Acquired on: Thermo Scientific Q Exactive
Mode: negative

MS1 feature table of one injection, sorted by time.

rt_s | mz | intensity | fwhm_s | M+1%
411 | 589.326 | 8.2e4 | 67 | -
411 | 498.657 | 7.1e4 | 50 | -
411 | 589.992 | 6.9e4 | 21 | -
411 | 430.317 | 6.2e4 | 14 | -
411 | 112.914 | 4.6e4 | 11 | -
413 | 980.013 | 1.2e5 | 37 | -
413 | 874.673 | 1.2e5 | 56 | -
413 | 838.506 | 1.1e5 | 33 | -
413 | 296.617 | 1.1e5 | 6 | -
413 | 803.336 | 1.1e5 | 44 | -
413 | 892.008 | 7.8e4 | 40 | -
413 | 243.028 | 6.6e4 | 10 | -
414 | 241.031 | 1.9e5 | 14 | -
414 | 149.024 | 8.1e4 | 111 | -
414 | 534.991 | 5.9e4 | 19 | -
414 | 502.984 | 4.8e4 | 13 | -
416 | 447.319 | 1.6e5 | 37 | -
416 | 604.997 | 1.1e5 | 49 | -
416 | 171.056 | 9.8e4 | 10 | -
416 | 502.319 | 8.5e4 | 14 | -
417 | 482.654 | 1.7e5 | 23 | -
417 | 764.673 | 1.5e5 | 21 | -
417 | 429.651 | 1.4e5 | 34 | -
417 | 587.995 | 1.3e5 | 31 | -
417 | 443.325 | 1.2e5 | 27 | -
417 | 692.006 | 1.1e5 | 36 | -
417 | 926.344 | 1.1e5 | 17 | -
417 | 196.973 | 1.0e5 | 40 | -
417 | 657.335 | 9.4e4 | 21 | -
417 | 495.662 | 9.1e4 | 26 | -
417 | 329.982 | 8.7e4 | 56 | -
417 | 141.973 | 7.7e4 | 56 | -
418 | 783.007 | 3.9e5 | 9 | 38
418 | 496.994 | 3.4e5 | 46 | 26
418 | 275.481 | 3.2e5 | 57 | -
418 | 944.012 | 3.0e5 | 14 | 49
418 | 551.328 | 2.9e5 | 17 | -
418 | 596.496 | 2.7e5 | 17 | -
418 | 479.992 | 2.4e5 | 9 | -
418 | 380.489 | 2.3e5 | 69 | -
